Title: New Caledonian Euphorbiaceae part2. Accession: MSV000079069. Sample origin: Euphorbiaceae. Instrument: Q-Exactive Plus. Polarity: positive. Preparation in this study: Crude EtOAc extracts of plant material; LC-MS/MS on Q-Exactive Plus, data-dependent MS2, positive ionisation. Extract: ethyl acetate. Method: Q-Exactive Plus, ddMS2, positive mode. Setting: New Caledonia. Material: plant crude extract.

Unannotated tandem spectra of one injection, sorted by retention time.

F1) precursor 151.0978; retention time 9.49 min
strong (>30%): 151.0977 111.0794 110.0716
medium (5-30%): 124.0871 109.0765 134.0713 68.0501 69.0453 83.0609 67.0297 110.0834 84.0561
weak (<5%): 82.0656 135.0917 122.0714 97.0764 95.0606 123.0918

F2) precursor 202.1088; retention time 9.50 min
strong (>30%): 161.0821
medium (5-30%): 202.1085 120.0558 93.0452 179.0925
weak (<5%): 162.0882 79.0296 121.0640 175.0977 134.0713 119.0605

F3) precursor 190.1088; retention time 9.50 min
strong (>30%): 149.0819 148.0868 190.1079 107.0606 150.0897 63.9640
medium (5-30%): 80.0500 163.0978 173.0818 122.0714 67.0297 66.0344 108.0558 110.0717 136.0871 124.0868 95.0607 109.0762

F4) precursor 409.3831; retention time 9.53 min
strong (>30%): 95.0859 137.1324 81.0704 109.1014
medium (5-30%): 83.0860 123.1169 121.1013 135.1168 107.0858 69.0704 149.1324 64.0439 119.0857 161.1322 93.0703 133.1013 147.1166 163.1481

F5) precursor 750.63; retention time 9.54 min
strong (>30%): 750.6321
weak (<5%): 465.3533 58.0660 466.3596 65.8834

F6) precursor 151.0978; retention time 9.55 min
strong (>30%): 151.0977 111.0794 110.0716
medium (5-30%): 109.0764 124.0871 134.0713 68.0501 69.0453 83.0609 67.0297 84.0561 110.0834
weak (<5%): 135.0918 82.0656 97.0764 122.0715 95.0608 64.0650

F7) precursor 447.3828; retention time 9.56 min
strong (>30%): 165.0911
medium (5-30%): 57.0706 69.0705 71.0862 135.0805 83.0861 163.0754 97.1016 85.1017 163.1116 139.0755 177.0911 191.1065 205.1223 95.0860 81.0704 181.0858 149.0961

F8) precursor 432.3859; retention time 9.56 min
strong (>30%): 165.0909 166.0945 164.0834
medium (5-30%): 167.0967 57.0707 206.1258 205.1225 71.0862 164.1147
weak (<5%): 178.0946 163.1121 177.0911 192.1101 85.1018 149.0962 69.0706 191.1069 150.0997

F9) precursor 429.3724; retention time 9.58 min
strong (>30%): 165.0910
medium (5-30%): 57.0706 163.1117 71.0861 205.1223 191.1067 177.0910 149.0961 85.1017 164.0833 95.0859 166.0942 175.1118 81.0704 219.1381
weak (<5%): 69.0705 109.1014 201.1271

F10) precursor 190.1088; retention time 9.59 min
strong (>30%): 149.0820 148.0869 190.1088 107.0608 150.0899 80.0501
medium (5-30%): 108.0561 122.0715 163.0977 67.0297 173.0821 110.0718 66.0345 167.0064 81.0452 111.0793 147.0664 134.0713

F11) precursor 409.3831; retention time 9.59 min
strong (>30%): 95.0859 137.1325 81.0704 109.1014 121.1014 123.1170
medium (5-30%): 135.1167 149.1327 107.0859 69.0705 141.0546 133.1013 147.1169 163.1480 83.0861 57.0706 119.0858 161.1317

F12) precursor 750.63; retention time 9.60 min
strong (>30%): 750.6312
weak (<5%): 465.3566

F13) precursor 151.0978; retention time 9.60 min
strong (>30%): 151.0976 111.0793 110.0715
medium (5-30%): 124.0870 109.0764 134.0712 68.0501 69.0453 83.0608 67.0297 84.0560
weak (<5%): 135.0916 95.0607 82.0656 97.0764 93.0451 123.0917 122.0714

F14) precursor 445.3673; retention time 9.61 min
strong (>30%): 139.0754 69.0705 83.0861 57.0706 71.0861 81.0703 97.1016 95.0858 137.0597 107.0857
medium (5-30%): 165.0909 151.0751 109.1014 111.1171 55.0549 165.0545 93.0703 85.1016

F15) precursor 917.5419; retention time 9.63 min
strong (>30%): 474.2043 533.2170 506.2312 475.2091 561.2485
medium (5-30%): 534.2232 519.1978 487.2118 547.2358 473.1962 649.2651 589.2449 607.2570 562.2530 507.2326 588.2355 501.2279 501.1902

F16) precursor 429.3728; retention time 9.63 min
strong (>30%): 165.0910
medium (5-30%): 57.0706 71.0861 177.0911 163.1117 205.1224 164.0833 191.1068 149.0960 85.1016 95.0859
weak (<5%): 219.1375 166.0945 175.1118 69.0706 81.0704 109.1014 201.1272

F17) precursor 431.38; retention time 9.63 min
strong (>30%): 165.0910 164.0832
medium (5-30%): 166.0944 205.1224 57.0706 71.0861 167.0704
weak (<5%): 177.0911 431.3832 206.1258 136.0886 163.1116 149.0962 191.1065

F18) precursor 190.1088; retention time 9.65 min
strong (>30%): 149.0820 148.0868 190.1080 107.0607 150.0903
medium (5-30%): 80.0500 163.0977 122.0715 173.0822 67.0296 66.0345 108.0563 110.0715 109.0763 147.0667 81.0453 124.0871 95.0608

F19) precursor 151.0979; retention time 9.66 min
strong (>30%): 151.0977 111.0794 110.0716
medium (5-30%): 124.0871 109.0765 134.0713 68.0501 69.0454 83.0609 67.0298 84.0561
weak (<5%): 82.0657 97.0764 95.0607 123.0919 68.0331 135.0918 122.0714

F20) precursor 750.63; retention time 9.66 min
strong (>30%): 750.6326
weak (<5%): 64.1511 465.3576 64.1474

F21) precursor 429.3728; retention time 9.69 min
strong (>30%): 165.0911
medium (5-30%): 57.0706 163.1118 71.0862 205.1225 164.0832 191.1066 177.0909 149.0961 85.1017 81.0704 95.0860 166.0945 175.1119 219.1380
weak (<5%): 69.0705 109.1014 311.2951

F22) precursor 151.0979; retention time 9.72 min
strong (>30%): 151.0976 111.0794 110.0716
medium (5-30%): 124.0871 109.0764 67.0297 134.0712 68.0501 83.0609 69.0453 84.0562
weak (<5%): 68.0331 135.0917 122.0715 82.0656 95.0608 97.0764 123.0918

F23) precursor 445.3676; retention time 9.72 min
strong (>30%): 139.0753 69.0704 83.0859 57.0705 95.0859 81.0703 71.0861 97.1018
medium (5-30%): 109.1014 121.1013 55.0549 111.1170 151.0757 165.0911 85.1017 149.1327 93.0704 165.0549

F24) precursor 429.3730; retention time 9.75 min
strong (>30%): 165.0909
medium (5-30%): 164.0830 57.0706 205.1223 177.0909 166.0943 71.0861 163.1115 191.1063 149.0958
weak (<5%): 85.1016 95.0858 203.1066 175.1115 69.0704 219.1376 311.2937 81.0702

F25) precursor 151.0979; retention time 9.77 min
strong (>30%): 151.0977 111.0794 110.0716
medium (5-30%): 109.0764 124.0871 134.0714 68.0501 69.0453 83.0609 67.0297 84.0562 63.9606
weak (<5%): 82.0656 68.0332 97.0764 95.0606 123.0918 122.0716

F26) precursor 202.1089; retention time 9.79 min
strong (>30%): 161.0821
medium (5-30%): 202.1084 120.0557 162.0882 179.0927 93.0451
weak (<5%): 121.0641 79.0295 134.0713 175.0977 119.0606

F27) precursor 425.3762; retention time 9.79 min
strong (>30%): 255.2105 295.2419 95.0859 159.1166 109.1015 133.1011 425.3715 123.1171
medium (5-30%): 121.1015 256.2144 147.1169 107.0859 119.0855 271.2050 175.1478 296.2452 135.1169 81.0703

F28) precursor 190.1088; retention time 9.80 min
strong (>30%): 149.0819 148.0867 190.1077 107.0606 150.0902
medium (5-30%): 80.0499 122.0714 67.0296 163.0974 66.0344 108.0561 173.0818 110.0713 111.0796 109.0762 81.0450 95.0609 132.0561

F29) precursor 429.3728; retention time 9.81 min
strong (>30%): 165.0910
medium (5-30%): 57.0706 163.1118 164.0831 177.0911 205.1226 71.0861 191.1068 149.0959 95.0861 85.1017 311.2950 166.0944 81.0704 175.1116
weak (<5%): 219.1386 109.1015 69.0703

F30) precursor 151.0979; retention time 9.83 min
strong (>30%): 151.0976 111.0794 110.0716
medium (5-30%): 124.0871 109.0765 134.0712 68.0501 69.0453 83.0608 67.0297 84.0561 110.0835
weak (<5%): 135.0918 95.0608 82.0656 97.0763 63.9594 122.0714

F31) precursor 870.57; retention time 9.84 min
strong (>30%): 533.2549 593.2759 592.2683
medium (5-30%): 459.2175 531.2392 519.2388 460.2242 532.2448 591.2615 492.2524
weak (<5%): 461.2311 577.2437 520.2433 560.2401

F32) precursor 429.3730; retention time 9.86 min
strong (>30%): 165.0909
medium (5-30%): 57.0706 191.1063 163.1116 205.1225 71.0861 164.0835 177.0906 311.2946 149.0960 95.0858 81.0704 85.1016 166.0949 109.1015 175.1119
weak (<5%): 69.0704 219.1374

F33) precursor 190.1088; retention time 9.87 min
strong (>30%): 149.0819 190.1082 148.0868 107.0607 150.0903 163.0977 80.0500
medium (5-30%): 173.0820 67.0297 122.0714 110.0716 108.0555 66.0344 111.0795 81.0455 83.0608 124.0865 147.0659

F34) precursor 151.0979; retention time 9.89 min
strong (>30%): 151.0977 111.0794 110.0717
medium (5-30%): 124.0871 109.0765 134.0713 68.0501 69.0454 83.0609 67.0297 84.0561
weak (<5%): 82.0656 135.0918 68.0331 95.0608 122.0715 97.0764 107.0607

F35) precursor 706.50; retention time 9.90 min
strong (>30%): 495.2658 439.2031
medium (5-30%): 383.1407 496.2690 551.3285 440.2057 57.0707

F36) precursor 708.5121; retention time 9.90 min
strong (>30%): 495.2657 496.2693 439.2029 440.2068
medium (5-30%): 383.1406 497.2725 551.3294 552.3329 57.0707 384.1449 441.2106

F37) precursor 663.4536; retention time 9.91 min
strong (>30%): 439.2030 495.2656 383.1404
medium (5-30%): 57.0706 440.2067 496.2692 327.0775
weak (<5%): 384.1431 551.3289

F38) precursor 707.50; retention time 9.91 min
strong (>30%): 495.2655 439.2029 496.2688
medium (5-30%): 440.2065 383.1402 551.3276 57.0706 552.3315
weak (<5%): 384.1438 497.2729

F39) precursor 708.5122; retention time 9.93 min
strong (>30%): 495.2661 496.2694 439.2033 440.2069
medium (5-30%): 497.2727 383.1409 551.3287 441.2092 552.3326 57.0701 384.1451
weak (<5%): 498.2758

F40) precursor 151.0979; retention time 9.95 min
strong (>30%): 151.0978 111.0795 110.0717
medium (5-30%): 124.0871 109.0765 134.0714 67.0297 68.0501 69.0454 83.0609 84.0561
weak (<5%): 68.0331 122.0715 82.0657 93.0452 123.0918 95.0608 107.0607

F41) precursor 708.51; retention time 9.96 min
strong (>30%): 495.2656 439.2031 496.2689
medium (5-30%): 440.2068 383.1407 551.3273 497.2729 57.0706 552.3320 384.1440
weak (<5%): 441.2109

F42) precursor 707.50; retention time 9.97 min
strong (>30%): 495.2658 439.2034 496.2696
medium (5-30%): 440.2076 383.1407 551.3290 57.0707 552.3329
weak (<5%): 497.2704 384.1449

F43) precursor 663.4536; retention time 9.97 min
strong (>30%): 439.2032 495.2659 383.1407
medium (5-30%): 496.2700 57.0707 440.2070 327.0770
weak (<5%): 384.1442 551.3301

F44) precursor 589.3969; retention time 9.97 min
strong (>30%): 589.3965 477.2714 533.3340 421.2090
medium (5-30%): 306.1633 289.1368 250.1010 365.1462 478.2748 534.3376 233.0741 231.0984
weak (<5%): 247.1802 309.0829 422.2117 57.0706 118.9733 307.1666

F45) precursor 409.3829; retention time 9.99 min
strong (>30%): 95.0859 137.1323 109.1014 123.1168 81.0703 149.1322 121.1013
medium (5-30%): 135.1168 107.0857 308.8072 69.0704 111.1171 163.1479 203.1795 314.8174 175.1478 161.1319 177.1644

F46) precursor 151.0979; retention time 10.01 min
strong (>30%): 151.0975 111.0793 110.0715
medium (5-30%): 124.0870 109.0763 134.0711 69.0452 68.0501 67.0296 83.0608 84.0561
weak (<5%): 82.0656 97.0764 135.0917 122.0714 123.0917 68.0331 95.0606

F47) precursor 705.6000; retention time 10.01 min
strong (>30%): 705.6000 495.2650 439.2019
medium (5-30%): 383.1413 551.3274
weak (<5%): 57.0704

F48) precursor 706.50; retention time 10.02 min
strong (>30%): 495.2656 439.2028
medium (5-30%): 706.5075 496.2697 551.3295 383.1417 64.0060 57.0707
weak (<5%): 440.2065

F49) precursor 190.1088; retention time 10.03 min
strong (>30%): 149.0819 148.0867 190.1079 107.0607 150.0902 80.0499
medium (5-30%): 122.0715 173.0816 163.0975 108.0561 67.0297 111.0794 110.0716 66.0342 109.0763 124.0868 147.0661 81.0451

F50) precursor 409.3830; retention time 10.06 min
strong (>30%): 95.0860 109.1015 137.1327 81.0704 121.1013 308.8088 123.1169 149.1324 314.8187
medium (5-30%): 135.1169 107.0859 336.8015 318.7918 111.1168 163.1477 161.1324 97.1016 208.8821

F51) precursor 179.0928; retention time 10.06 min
strong (>30%): 137.0820 56.0138 97.0399
medium (5-30%): 95.0607 136.0869 179.0930 110.0714 138.1023 162.1022 97.0763 68.0500 112.0871 161.0819 111.0918 120.0556 96.0559 137.1072 121.0757

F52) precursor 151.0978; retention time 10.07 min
strong (>30%): 151.0977 111.0794 110.0716
medium (5-30%): 124.0871 109.0764 67.0297 134.0714 68.0501 69.0453 83.0609 84.0561 110.0835
weak (<5%): 135.0917 82.0656 68.0331 97.0764 123.0916 95.0608

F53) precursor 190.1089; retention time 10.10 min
strong (>30%): 149.0820 148.0868 190.1080 107.0608 150.0903 80.0500
medium (5-30%): 122.0714 67.0297 173.0821 108.0562 163.0976 66.0346 110.0717 109.0764 111.0797 136.0869 167.0067 147.0668

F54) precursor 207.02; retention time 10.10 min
strong (>30%): 115.9642
medium (5-30%): 133.9746 137.0820
weak (<5%): 95.0606 179.0927 148.0867 165.1136 112.0872 161.0821 184.0019

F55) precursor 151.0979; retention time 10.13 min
strong (>30%): 151.0977 111.0794 110.0716
medium (5-30%): 109.0764 124.0871 134.0713 68.0501 69.0453 67.0297 83.0609 84.0561
weak (<5%): 97.0765 68.0331 82.0657 95.0607 122.0716 135.0918 93.0451

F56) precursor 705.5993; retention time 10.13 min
strong (>30%): 705.5982
medium (5-30%): 63.9349
weak (<5%): 495.2645 439.2025 63.9385 134.9870 383.1433 57.0705 439.3319 180.9805

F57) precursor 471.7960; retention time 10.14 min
strong (>30%): 64.0694
medium (5-30%): 57.0706 62.0737
weak (<5%): 235.7399

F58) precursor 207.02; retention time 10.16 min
strong (>30%): 115.9642
medium (5-30%): 133.9746 137.0822
weak (<5%): 165.1132 95.0606 148.0869 161.0822

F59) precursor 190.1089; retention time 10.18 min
strong (>30%): 149.0820 148.0868 190.1078 107.0607 150.0900
medium (5-30%): 108.0562 80.0499 67.0297 122.0715 163.0977 173.0819 66.0344 110.0717 111.0795 81.0454 124.0873 147.0665 167.0055

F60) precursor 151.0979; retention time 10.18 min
strong (>30%): 151.0976 111.0793 110.0716
medium (5-30%): 124.0870 109.0764 134.0712 68.0501 69.0453 67.0297 83.0608 84.0561
weak (<5%): 82.0656 95.0608 68.0330 122.0714 97.0764 123.0918 135.0917

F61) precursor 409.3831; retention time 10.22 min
strong (>30%): 95.0859 109.1014 137.1326 81.0704 123.1171 121.1014 149.1326
medium (5-30%): 135.1169 107.0859 63.9130 163.1479 147.1169 69.0705 409.3846 231.2103 133.1012 191.1795 217.1950

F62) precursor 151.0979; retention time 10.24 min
strong (>30%): 151.0976 111.0794 110.0716
medium (5-30%): 124.0870 109.0764 134.0712 69.0453 68.0501 83.0609 67.0297 84.0561 110.0834 82.0656
weak (<5%): 97.0764 135.0917 95.0607 122.0715 68.0331

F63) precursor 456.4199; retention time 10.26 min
strong (>30%): 456.4194
medium (5-30%): 81.0703 60.0450 95.0859 107.0859
weak (<5%): 93.0702 109.1013 70.0657 69.0704 97.1014 438.4110 57.0705 71.0861 147.1167 175.1480 121.1011 135.1169 105.0700

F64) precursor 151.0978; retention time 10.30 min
strong (>30%): 151.0975 111.0793 110.0715
medium (5-30%): 124.0870 109.0764 134.0711 68.0500 69.0453 67.0296 83.0607 84.0560
weak (<5%): 82.0655 95.0607 68.0331 97.0763 135.0917 122.0713

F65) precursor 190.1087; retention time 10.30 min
strong (>30%): 149.0818 190.1079 148.0867 150.0901 107.0605 163.0975 80.0499
medium (5-30%): 122.0714 173.0819 67.0297 108.0562 110.0715 66.0344 109.0762 147.0663 111.0794 167.0064 81.0449

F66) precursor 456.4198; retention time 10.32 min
strong (>30%): 456.4198
medium (5-30%): 81.0704 60.0450 70.0657 95.0859 93.0702
weak (<5%): 69.0703 97.1015 438.4086 85.1016 109.1014 107.0858 71.0863 320.7937 133.1012 121.1009 147.1167 397.3785

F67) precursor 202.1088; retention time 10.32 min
strong (>30%): 161.0821
medium (5-30%): 202.1086 120.0557 162.0892 93.0452 134.0713 79.0296 175.0975
weak (<5%): 121.0640 179.0929 102.0916 95.0607

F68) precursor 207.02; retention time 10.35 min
strong (>30%): 115.9643
medium (5-30%): 133.9747 137.0820 63.9853
weak (<5%): 165.1133 95.0608 179.0930 189.1137 148.0868 184.0013

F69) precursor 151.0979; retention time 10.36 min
strong (>30%): 151.0977 111.0794 110.0716
medium (5-30%): 124.0871 109.0765 134.0713 69.0453 68.0502 83.0610 67.0297 84.0561 82.0657
weak (<5%): 122.0716 95.0609 68.0331 97.0764 123.0920 93.0451

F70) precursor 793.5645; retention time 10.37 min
strong (>30%): 85.0765 65.8833 95.0859 81.0700 65.8863 617.6474 57.0705 62.0701 83.0861 233.9713 88.0105

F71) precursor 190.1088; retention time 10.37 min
strong (>30%): 149.0819 148.0869 190.1078 107.0608 80.0501 150.0903
medium (5-30%): 67.0298 163.0975 173.0823 108.0560 122.0714 110.0716 66.0344 111.0796 95.0609 109.0764 147.0664 124.0870

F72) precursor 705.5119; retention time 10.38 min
strong (>30%): 705.5080
weak (<5%): 65.8839 65.8870 406.2895 439.2018 81.0699 113.1344 500.2738 198.9387

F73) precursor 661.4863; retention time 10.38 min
strong (>30%): 661.4849
weak (<5%): 65.8860 65.8829 95.0858 177.0924 81.0703 69.0706 57.0704 556.0345 191.8452 487.7938 159.1177 112.0782

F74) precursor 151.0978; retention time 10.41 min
strong (>30%): 151.0977 111.0794 110.0716
medium (5-30%): 124.0871 109.0765 67.0297 134.0713 69.0453 68.0501 83.0609 84.0561 68.0330
weak (<5%): 82.0656 97.0765 95.0608 122.0715 93.0451 107.0607
